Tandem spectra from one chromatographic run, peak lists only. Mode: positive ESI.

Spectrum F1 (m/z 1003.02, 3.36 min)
{"data": [[45.10,368],[104.60,491],[432.65,403],[544.04,894],[565.97,614],[640.92,614],[654.68,280],[677.98,614],[699.20,614],[717.97,438],[730.61,701],[751.92,719],[770.95,368],[787.91,280],[797.67,771],[802.66,999],[811.95,421],[881.99,719],[901.99,579],[905.38,631],[905.58,561],[922.10,350],[923.03,421],[923.08,508],[940.44,648],[943.92,473],[943.99,894],[946.46,315]]}

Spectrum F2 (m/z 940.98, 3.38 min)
{"data": [[122.07,436],[342.92,372],[348.48,478],[368.46,500],[382.96,478],[386.49,510],[395.49,404],[404.50,393],[425.46,553],[442.49,627],[451.50,999],[454.92,425],[461.59,383],[480.49,563],[498.48,383],[498.98,500],[507.52,521],[507.62,446],[657.95,446],[706.17,553],[747.66,383],[769.92,393],[789.98,393],[830.24,393],[848.66,404],[902.01,563],[903.02,383],[909.59,425]]}

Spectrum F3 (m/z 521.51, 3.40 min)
{"data": [[101.99,404],[190.94,389],[211.94,411],[229.92,389],[234.47,396],[249.92,411],[250.91,389],[255.47,427],[256.46,420],[274.34,381],[274.45,381],[292.97,442],[301.49,373],[319.93,808],[320.92,610],[321.92,389],[329.47,404],[330.48,999],[330.97,396],[339.48,511],[348.49,427],[362.94,404],[367.86,389],[379.84,526],[395.89,396],[411.51,396],[454.92,511],[493.78,396]]}

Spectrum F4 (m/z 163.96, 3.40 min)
{"data": [[92.10,241],[103.27,85],[105.26,316],[107.96,291],[112.03,211],[115.97,241],[116.22,60],[116.96,221],[117.89,45],[118.94,221],[120.92,181],[124.97,999],[125.82,156],[133.98,276],[134.49,316],[134.94,221],[138.96,211],[142.99,266],[163.96,226]]}

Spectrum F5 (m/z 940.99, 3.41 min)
{"data": [[329.47,510],[339.47,500],[348.48,635],[376.51,489],[404.46,448],[406.48,624],[413.89,468],[417.38,614],[424.47,468],[424.51,593],[433.49,510],[442.46,395],[442.49,697],[451.99,635],[481.00,510],[489.49,395],[498.50,552],[498.61,437],[566.03,385],[638.78,385],[734.68,458],[858.78,406],[889.62,437],[901.30,406],[902.01,999],[903.00,437],[922.02,416],[941.12,531]]}

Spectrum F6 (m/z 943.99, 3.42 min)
{"data": [[81.16,202],[85.77,177],[111.17,348],[172.33,197],[172.97,252],[234.18,202],[339.49,212],[368.48,293],[377.46,222],[404.48,278],[442.48,247],[460.50,217],[565.95,217],[574.75,146],[628.65,166],[674.49,172],[677.97,187],[685.71,141],[701.69,192],[766.66,151],[769.97,161],[786.67,217],[790.00,136],[902.01,242],[902.05,288],[923.02,197],[925.66,131],[943.99,999]]}

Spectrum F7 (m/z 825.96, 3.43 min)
{"data": [[87.65,134],[99.59,150],[205.35,137],[246.91,137],[252.97,147],[268.45,170],[271.94,153],[275.90,147],[295.93,163],[358.88,170],[449.91,153],[469.91,199],[470.94,180],[472.90,134],[519.88,144],[561.95,140],[581.97,278],[582.93,150],[661.78,134],[687.69,144],[693.81,166],[693.95,134],[694.02,134],[711.71,140],[811.11,157],[825.97,999],[826.05,189],[826.14,163]]}

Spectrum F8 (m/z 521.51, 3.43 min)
{"data": [[50.72,356],[69.29,349],[110.42,349],[150.97,341],[211.89,403],[232.94,681],[247.93,790],[248.91,403],[256.96,395],[263.92,403],[271.93,387],[299.96,349],[312.46,356],[320.97,356],[321.90,457],[330.97,387],[339.49,434],[342.92,349],[386.47,395],[388.23,349],[397.98,488],[437.28,387],[451.49,534],[451.97,387],[452.93,403],[453.95,999],[455.92,403],[474.94,349]]}

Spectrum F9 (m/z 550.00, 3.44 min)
{"data": [[93.59,363],[115.02,396],[115.96,999],[118.36,371],[118.39,487],[125.98,330],[127.21,520],[133.97,479],[155.97,371],[188.95,355],[240.95,396],[246.93,363],[268.87,347],[269.25,355],[320.46,363],[320.93,380],[324.39,322],[339.49,421],[343.78,388],[348.49,363],[397.47,347],[397.78,495],[399.80,347],[413.90,339],[414.85,405],[448.10,388],[491.79,396],[523.88,413]]}

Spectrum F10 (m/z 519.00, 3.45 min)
{"data": [[49.37,556],[88.47,647],[90.51,647],[95.01,999],[185.95,624],[227.92,681],[246.92,840],[248.91,545],[282.51,522],[285.88,556],[312.47,590],[320.48,749],[321.48,613],[325.31,568],[329.49,659],[330.48,579],[330.52,534],[331.21,601],[337.94,534],[339.98,556],[382.46,545],[395.51,783],[409.45,601],[411.94,545],[433.96,590],[452.95,738],[454.94,601],[488.73,636]]}

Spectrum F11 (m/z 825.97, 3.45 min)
{"data": [[97.49,322],[136.06,370],[161.51,322],[219.41,307],[227.01,370],[245.88,409],[247.89,346],[256.93,448],[275.28,307],[337.91,322],[355.93,346],[405.89,338],[436.94,315],[449.90,307],[469.93,330],[579.93,338],[581.93,315],[581.96,338],[582.91,322],[582.96,299],[583.94,653],[657.98,322],[672.88,307],[674.96,362],[693.93,543],[715.49,315],[790.01,315],[825.97,999]]}

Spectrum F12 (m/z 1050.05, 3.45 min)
{"data": [[53.40,147],[60.87,91],[82.87,152],[90.46,177],[95.05,172],[107.97,238],[124.55,309],[129.05,999],[129.76,81],[130.06,304],[130.17,203],[132.90,218],[292.88,249],[317.23,157],[413.92,127],[520.80,188],[755.75,132],[813.83,127],[818.95,142],[893.64,162],[902.00,152],[943.99,122],[953.52,188],[991.05,254],[1005.94,137],[1008.96,127],[1023.99,167],[1048.03,167]]}

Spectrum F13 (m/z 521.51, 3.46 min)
{"data": [[95.02,340],[171.01,646],[172.98,326],[217.29,326],[232.93,326],[237.00,300],[245.95,287],[246.97,352],[247.93,437],[256.95,581],[256.97,372],[290.94,300],[311.48,431],[330.96,287],[339.47,999],[343.87,340],[347.48,287],[348.47,646],[361.94,287],[368.46,320],[386.48,294],[391.93,352],[395.47,346],[417.89,294],[434.02,470],[448.25,294],[451.94,411],[508.02,398]]}

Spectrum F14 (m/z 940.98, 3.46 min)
{"data": [[135.01,737],[168.98,639],[234.98,655],[266.93,688],[321.46,557],[341.96,753],[368.49,786],[394.60,720],[395.49,639],[395.56,688],[412.87,622],[442.49,540],[447.98,999],[480.48,704],[481.49,639],[498.50,868],[507.49,819],[545.94,606],[653.71,835],[657.94,737],[657.96,606],[670.81,557],[677.96,540],[794.93,508],[815.27,672],[901.99,901],[903.03,557],[907.59,524]]}

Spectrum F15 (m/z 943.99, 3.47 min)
{"data": [[256.46,453],[320.90,361],[324.98,342],[339.47,416],[386.48,462],[395.47,453],[442.46,509],[451.50,324],[480.47,389],[480.99,361],[498.48,333],[498.51,583],[499.68,453],[507.49,583],[531.93,342],[566.94,342],[600.30,314],[657.94,500],[657.99,416],[676.40,351],[770.98,342],[789.36,444],[790.81,333],[804.16,351],[887.62,407],[902.04,333],[943.99,999],[944.01,703]]}

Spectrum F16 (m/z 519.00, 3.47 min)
{"data": [[64.26,657],[167.94,643],[170.98,807],[186.03,766],[208.46,630],[228.97,807],[229.92,725],[232.07,835],[232.49,807],[236.47,712],[247.93,999],[283.60,616],[330.49,890],[339.91,671],[347.84,616],[348.49,807],[348.98,753],[349.49,903],[385.48,807],[386.47,794],[395.01,684],[395.48,848],[413.92,671],[428.85,671],[435.93,657],[451.47,630],[453.96,657],[460.83,794]]}

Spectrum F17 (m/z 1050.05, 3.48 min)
{"data": [[45.85,138],[56.87,148],[62.30,145],[107.97,145],[122.54,129],[129.05,999],[130.06,111],[339.94,132],[493.79,138],[505.86,74],[508.74,114],[524.80,135],[739.90,129],[772.95,68],[847.56,120],[852.46,108],[855.60,71],[910.76,77],[922.02,120],[925.13,74],[930.65,58],[943.96,105],[944.97,95],[1005.91,83],[1005.98,157],[1006.08,68],[1008.98,68],[1047.90,83]]}

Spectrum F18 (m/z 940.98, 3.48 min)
{"data": [[143.18,413],[221.78,320],[251.65,626],[321.92,386],[330.23,613],[333.54,546],[386.46,453],[397.13,306],[424.49,866],[426.47,626],[451.49,639],[480.47,999],[498.50,559],[498.54,693],[507.49,773],[525.90,799],[545.96,559],[566.95,426],[634.17,413],[657.98,373],[658.96,453],[676.85,480],[677.97,400],[733.97,413],[752.68,400],[790.01,519],[902.01,519],[922.00,559]]}

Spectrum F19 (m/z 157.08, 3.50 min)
{"data": [[46.37,335],[50.88,355],[80.41,309],[87.78,349],[88.95,288],[97.96,342],[99.70,275],[106.96,369],[106.99,248],[115.97,436],[116.46,375],[116.94,335],[116.98,355],[118.38,161],[120.92,248],[124.98,349],[133.98,322],[134.04,121],[134.12,315],[134.94,295],[134.98,355],[142.98,999],[143.49,349],[143.98,127],[145.98,329],[152.95,148],[153.47,268],[156.98,228]]}

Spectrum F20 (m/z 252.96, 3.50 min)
{"data": [[59.26,118],[97.99,116],[120.96,135],[129.39,121],[138.97,106],[140.92,108],[142.98,128],[144.91,113],[153.92,143],[158.92,116],[164.97,118],[168.97,106],[177.91,138],[179.97,106],[197.92,145],[198.93,305],[203.94,130],[210.96,121],[212.55,138],[215.43,111],[216.43,125],[216.93,332],[230.41,130],[234.95,999],[234.99,148],[235.95,116],[236.95,106],[252.95,295]]}

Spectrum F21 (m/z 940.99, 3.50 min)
{"data": [[68.34,479],[179.17,643],[277.93,794],[320.92,479],[322.45,588],[395.50,972],[424.50,547],[442.48,506],[442.60,698],[448.25,602],[451.51,561],[452.01,575],[460.51,725],[480.47,520],[480.51,739],[498.51,630],[507.51,698],[565.94,465],[567.00,506],[657.98,534],[677.97,520],[679.07,890],[691.94,506],[770.97,999],[789.95,657],[790.02,465],[902.04,547],[921.99,602]]}

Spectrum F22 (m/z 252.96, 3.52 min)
{"data": [[54.41,122],[76.33,122],[126.97,137],[155.00,172],[155.97,163],[156.97,329],[156.99,149],[160.07,195],[167.92,154],[173.93,134],[178.92,128],[179.14,192],[180.91,137],[186.93,131],[189.00,137],[198.92,446],[199.49,160],[202.96,128],[206.69,149],[216.93,285],[231.44,149],[233.90,134],[234.95,999],[238.52,149],[239.94,143],[247.03,151],[248.94,146],[252.96,137]]}

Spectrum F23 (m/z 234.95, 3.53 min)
{"data": [[77.68,645],[93.61,385],[120.96,531],[127.05,458],[134.98,562],[142.98,406],[165.06,614],[168.92,385],[173.93,385],[175.98,448],[178.90,531],[180.90,448],[180.92,468],[182.94,479],[186.94,458],[191.93,395],[192.09,427],[193.92,562],[198.92,791],[198.97,500],[199.93,468],[200.95,489],[208.91,437],[214.95,406],[216.94,479],[232.96,520],[234.95,937],[234.98,999]]}

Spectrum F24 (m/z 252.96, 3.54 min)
{"data": [[59.34,88],[65.17,97],[112.92,92],[120.90,116],[155.04,125],[156.27,96],[156.97,136],[156.99,116],[165.07,90],[174.99,103],[180.92,237],[191.93,90],[198.93,346],[199.93,99],[200.94,94],[200.95,120],[208.93,114],[216.94,430],[218.89,107],[220.93,96],[230.41,107],[230.96,90],[234.95,999],[235.95,169],[236.95,136],[248.93,103],[250.94,109],[252.95,270]]}

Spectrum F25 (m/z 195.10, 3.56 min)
{"data": [[66.80,241],[72.24,369],[75.82,290],[79.37,411],[81.32,262],[97.69,135],[104.00,319],[107.95,290],[116.94,376],[120.96,50],[121.48,298],[134.95,290],[138.95,489],[142.03,418],[147.70,255],[156.96,354],[156.98,269],[163.97,290],[164.04,57],[174.98,999],[174.98,879],[185.24,85],[187.55,369],[191.94,383],[193.00,460]]}

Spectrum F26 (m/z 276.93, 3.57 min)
{"data": [[103.83,291],[122.82,312],[144.57,305],[149.02,250],[152.95,645],[158.92,250],[165.90,278],[170.97,354],[177.94,264],[180.21,284],[185.84,284],[185.92,284],[193.37,368],[194.91,354],[197.10,375],[198.93,389],[215.91,305],[216.94,291],[216.97,555],[233.93,409],[234.22,264],[234.95,999],[237.94,305],[242.91,333],[249.07,298],[252.97,368],[253.96,402],[261.41,298]]}

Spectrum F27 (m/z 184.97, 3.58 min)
{"data": [[84.70,385],[88.95,371],[97.96,668],[98.45,419],[100.95,283],[104.97,324],[106.97,378],[107.46,317],[115.97,459],[122.96,317],[124.97,722],[133.98,999],[134.47,290],[134.94,310],[134.98,257],[138.96,257],[139.95,351],[142.98,985],[143.98,304],[152.49,317],[152.95,338],[156.97,378],[163.96,614],[165.08,310],[171.95,317],[172.97,351],[174.98,567],[175.00,277]]}

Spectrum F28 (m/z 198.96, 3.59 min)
{"data": [[97.97,242],[106.63,160],[109.19,133],[116.93,205],[116.98,144],[117.93,136],[120.96,272],[120.98,152],[122.04,136],[122.95,322],[126.95,149],[138.96,330],[139.96,250],[140.96,384],[150.92,141],[150.95,181],[152.96,237],[156.97,485],[157.98,152],[158.97,245],[160.96,155],[163.47,168],[170.96,197],[174.98,999],[176.98,677],[179.99,163],[180.97,141],[192.99,221]]}

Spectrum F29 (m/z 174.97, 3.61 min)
{"data": [[54.71,338],[56.77,384],[82.06,377],[88.95,476],[97.96,400],[100.61,423],[108.99,353],[116.98,377],[118.02,438],[118.97,377],[120.96,761],[125.55,484],[132.90,745],[133.98,423],[134.48,438],[134.94,592],[137.95,346],[138.95,853],[140.96,369],[142.99,453],[152.95,361],[156.97,622],[157.97,377],[158.97,738],[159.00,353],[159.03,361],[164.98,446],[174.97,999]]}

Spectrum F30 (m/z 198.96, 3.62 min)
{"data": [[56.12,405],[60.60,331],[61.67,277],[79.80,297],[80.51,432],[82.66,459],[86.46,412],[87.07,338],[119.73,304],[120.95,533],[122.95,351],[126.56,398],[133.42,358],[138.95,783],[140.94,283],[140.96,277],[155.43,351],[156.97,884],[161.96,297],[162.93,297],[166.93,297],[166.98,283],[168.92,283],[174.98,999],[175.97,344],[176.98,965],[192.98,297],[194.99,317]]}

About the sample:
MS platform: maXis
Run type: blank
Dataset: ICBG Stuffs Upload
